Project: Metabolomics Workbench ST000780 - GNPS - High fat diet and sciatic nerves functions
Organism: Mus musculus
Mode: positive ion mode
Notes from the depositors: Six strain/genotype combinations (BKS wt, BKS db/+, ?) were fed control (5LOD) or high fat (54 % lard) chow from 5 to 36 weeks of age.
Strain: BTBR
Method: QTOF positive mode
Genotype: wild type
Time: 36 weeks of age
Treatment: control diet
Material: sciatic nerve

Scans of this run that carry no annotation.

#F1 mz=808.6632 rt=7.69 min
STRONG [> 15 %]: m/z 790.651 808.657 628.599 610.589 262.253
WEAK [≤ 15 %]: m/z 264.268 646.609 418.340 612.601 598.589 419.343

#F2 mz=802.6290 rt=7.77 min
STRONG [> 15 %]: m/z 784.652 622.602 604.591 621.599 603.588
WEAK [≤ 15 %]: m/z 264.268 265.272 620.596 592.592 602.584 640.614 184.073 606.607 266.275 783.651 591.587 782.647 252.268 605.551 253.271

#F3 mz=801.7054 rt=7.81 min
STRONG [> 15 %]: m/z 783.647 621.597 603.587 264.269 620.596 602.586 591.589 265.273
WEAK [≤ 15 %]: m/z 605.603 639.609 252.270 184.073 590.586 282.280 253.273 357.355 782.645 356.352 781.138 604.604 283.284

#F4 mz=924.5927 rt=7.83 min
STRONG [> 15 %]: m/z 924.599 730.568 195.036 339.289
WEAK [≤ 15 %]: m/z 392.291 589.554 866.654 739.653 462.298 307.298 506.348 712.562 116.968

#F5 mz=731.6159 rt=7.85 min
STRONG [> 15 %]: m/z 339.288 340.292 393.295 392.291 590.555
WEAK [≤ 15 %]: m/z 463.300 713.564 308.302 462.297 307.299 589.553 294.315 295.319 729.230 265.252 467.331 266.255 572.545 135.117 466.327 121.102 309.298 247.242 248.245 149.132

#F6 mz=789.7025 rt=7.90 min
STRONG [> 15 %]: m/z 184.073 185.077
WEAK [≤ 15 %]: m/z 186.078 771.661 787.139 125.000

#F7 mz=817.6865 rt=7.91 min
STRONG [> 15 %]: m/z 817.692 782.645 800.658
WEAK [≤ 15 %]: m/z 184.073 620.591 602.584 185.076 186.077 264.268 730.568 792.666 630.612 590.580 612.606 187.081 638.599 604.602 252.267 339.290 282.279 655.639 614.619 799.696 600.602

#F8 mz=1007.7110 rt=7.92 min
STRONG [> 15 %]: m/z 813.680 1007.709
WEAK [≤ 15 %]: m/z 184.073

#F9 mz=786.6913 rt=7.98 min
STRONG [> 15 %]: m/z 768.657 606.607
WEAK [≤ 15 %]: m/z 264.269 265.272 605.603 588.596 604.600 624.617 266.276 587.592 590.610 767.652 586.587

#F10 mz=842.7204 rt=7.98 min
STRONG [> 15 %]: m/z 842.712 766.651
WEAK [≤ 15 %]: m/z 604.598 784.659 824.680 59.063 264.267 586.587 622.611 184.075 662.635 832.658 644.623 680.653

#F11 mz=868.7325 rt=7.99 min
STRONG [> 15 %]: m/z 868.725 792.665 630.615
WEAK [≤ 15 %]: m/z 810.675 59.063 264.268 612.602 648.624 865.952

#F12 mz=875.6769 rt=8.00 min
STRONG [> 15 %]: m/z 690.642
WEAK [≤ 15 %]: m/z 689.641

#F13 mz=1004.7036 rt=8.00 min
STRONG [> 15 %]: m/z 1004.703 792.665 195.036 810.678 630.613
WEAK [≤ 15 %]: m/z 690.646 612.606 264.268 648.630 116.968 810.612

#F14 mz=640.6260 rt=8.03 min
STRONG [> 15 %]: m/z 640.619 622.611 605.540 340.292
WEAK [≤ 15 %]: m/z 341.295 339.287 266.283 284.296 604.603 623.551 356.352

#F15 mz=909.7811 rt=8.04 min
STRONG [> 15 %]: m/z 792.667 810.675 909.782 630.616
WEAK [≤ 15 %]: m/z 648.627 612.604 262.252 264.269 849.637 856.747 492.367 493.374 851.668

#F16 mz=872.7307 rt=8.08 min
STRONG [> 15 %]: m/z 687.624 814.684 184.074
WEAK [≤ 15 %]: m/z 792.668 630.615 813.678 693.655 652.645 612.607 262.252 796.663 855.709 634.627 812.543 264.269

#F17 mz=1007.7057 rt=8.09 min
STRONG [> 15 %]: m/z 813.680 1007.710
WEAK [≤ 15 %]: m/z 184.073

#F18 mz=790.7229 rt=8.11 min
STRONG [> 15 %]: m/z 184.072 185.075
WEAK [≤ 15 %]: m/z 605.546 788.140 124.999

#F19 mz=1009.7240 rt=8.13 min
STRONG [> 15 %]: m/z 815.694 1009.719
WEAK [≤ 15 %]: m/z 184.072 814.680

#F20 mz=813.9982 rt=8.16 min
STRONG [> 15 %]: m/z 184.074 651.645 633.635
WEAK [≤ 15 %]: m/z 795.673 650.642 632.630 125.001 811.083 615.620 86.098 284.294

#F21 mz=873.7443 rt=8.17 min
STRONG [> 15 %]: m/z 815.693 688.628 184.073
WEAK [≤ 15 %]: m/z 687.623 694.661 856.702 838.695

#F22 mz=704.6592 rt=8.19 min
STRONG [> 15 %]: m/z 59.063 704.662
WEAK [≤ 15 %]: m/z 184.074 563.537 60.065 265.249 340.292 419.255 687.529 628.609 339.285 563.516 365.257 364.260 341.284 341.309 449.360 669.577 155.007

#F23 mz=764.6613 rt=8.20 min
STRONG [> 15 %]: m/z 575.500 491.372 467.371 493.385 465.354
WEAK [≤ 15 %]: m/z 184.073 155.107 747.614 185.078 263.237

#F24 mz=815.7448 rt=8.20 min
STRONG [> 15 %]: m/z 184.073 780.667 798.678 618.615
WEAK [≤ 15 %]: m/z 797.672 813.075 185.076 264.268 125.000 635.621 600.607 186.078 195.036 636.625 653.651 86.098

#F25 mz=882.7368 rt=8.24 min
STRONG [> 15 %]: m/z 882.744 630.608 648.619 806.679 618.609 632.629
WEAK [≤ 15 %]: m/z 810.669 264.267 644.635 384.385 282.277 252.266 824.689 366.373 602.610 626.617 600.607 612.589 59.063 444.324 584.601 396.388 662.649 262.248 266.279 247.232 408.399 265.197 824.645 264.950 810.048 426.389 654.096 633.324 247.250 276.262

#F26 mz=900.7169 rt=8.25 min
STRONG [> 15 %]: m/z 842.655 900.708
WEAK [≤ 15 %]: m/z 184.072 715.656 601.517 603.531

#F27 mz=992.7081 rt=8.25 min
STRONG [> 15 %]: m/z 992.705 780.668 195.035 798.672 618.612
WEAK [≤ 15 %]: m/z 974.728 264.265 618.580 812.706 116.966 811.668 600.607 811.697 650.648 649.632 812.673 636.622 650.626 893.656 974.702 620.624 632.627 618.653

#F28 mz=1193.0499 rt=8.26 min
STRONG [> 15 %]: m/z 662.568 341.303 645.544
WEAK [≤ 15 %]: m/z 627.533 548.502 475.413 361.272 287.236 419.349

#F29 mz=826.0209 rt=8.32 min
STRONG [> 15 %]: m/z 807.686 645.633
WEAK [≤ 15 %]: m/z 262.251 627.623 263.255 644.628 663.645 664.654 808.688

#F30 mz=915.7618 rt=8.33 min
STRONG [> 15 %]: m/z 810.676 915.756 648.625 630.615 816.643 828.685
WEAK [≤ 15 %]: m/z 264.269 794.686 632.634 618.617 812.692 857.685 795.681 184.073 666.634 855.598

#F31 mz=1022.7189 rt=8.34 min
STRONG [> 15 %]: m/z 1022.716 195.036 810.677
WEAK [≤ 15 %]: m/z 828.699 648.625 630.610 116.967 828.633 184.072 794.679 827.673 812.708

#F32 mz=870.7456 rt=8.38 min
STRONG [> 15 %]: m/z 870.742 794.683 632.631 812.694
WEAK [≤ 15 %]: m/z 59.063 614.621 264.269 650.643 867.944 184.073

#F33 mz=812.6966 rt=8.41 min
STRONG [> 15 %]: m/z 794.674 632.624 614.615 264.266 812.685 650.636
WEAK [≤ 15 %]: m/z 616.632 602.617 796.525 282.277 796.744 252.267 796.955 795.865 368.387 796.284 792.133 444.329 634.275 795.896 810.084 630.604

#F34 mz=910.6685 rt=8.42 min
STRONG [> 15 %]: m/z 910.656 492.369 850.643
WEAK [≤ 15 %]: m/z 432.350 552.397 612.407 510.377

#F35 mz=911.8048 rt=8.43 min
STRONG [> 15 %]: m/z 794.680 812.692 911.793 632.628
WEAK [≤ 15 %]: m/z 264.267 614.619 650.638 493.371 492.369 851.640

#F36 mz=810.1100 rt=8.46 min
STRONG [> 15 %]: m/z 419.348 792.666 630.616 421.365 669.615 264.269 390.271 392.289 184.075 520.441 648.626
WEAK [≤ 15 %]: m/z 467.376 546.455 252.271 519.443 493.383 282.280 792.632 774.650 494.389 603.543 632.649 629.631 612.594 548.483 519.398 468.368 292.300 651.642 632.619 614.611 579.532 576.515 418.345 526.174 792.586

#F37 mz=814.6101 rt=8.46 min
STRONG [> 15 %]: m/z 796.685 634.636 633.633 616.626 264.267
WEAK [≤ 15 %]: m/z 265.271 652.650 632.630 184.072 795.685 615.623 266.274 618.641 794.682 614.618 604.625 651.644 282.278 283.281

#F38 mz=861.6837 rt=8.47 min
STRONG [> 15 %]: m/z 861.683 826.698 844.709 676.625 664.646
WEAK [≤ 15 %]: m/z 646.637 803.674 634.639 682.660 264.267 663.643 265.271 645.638 662.621 675.621 796.696 616.622 184.072 600.504 644.626 266.272 825.700

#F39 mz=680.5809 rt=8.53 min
STRONG [> 15 %]: m/z 680.577 409.329 575.500 381.298 547.467 407.313
WEAK [≤ 15 %]: m/z 383.314 435.343 663.550 265.251 662.636 237.220 603.528

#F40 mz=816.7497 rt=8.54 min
STRONG [> 15 %]: m/z 184.072 654.661 636.652 185.075 653.659 798.690 635.649
WEAK [≤ 15 %]: m/z 814.080 652.656 634.644 124.999 184.962 86.097 285.297 618.641 284.294
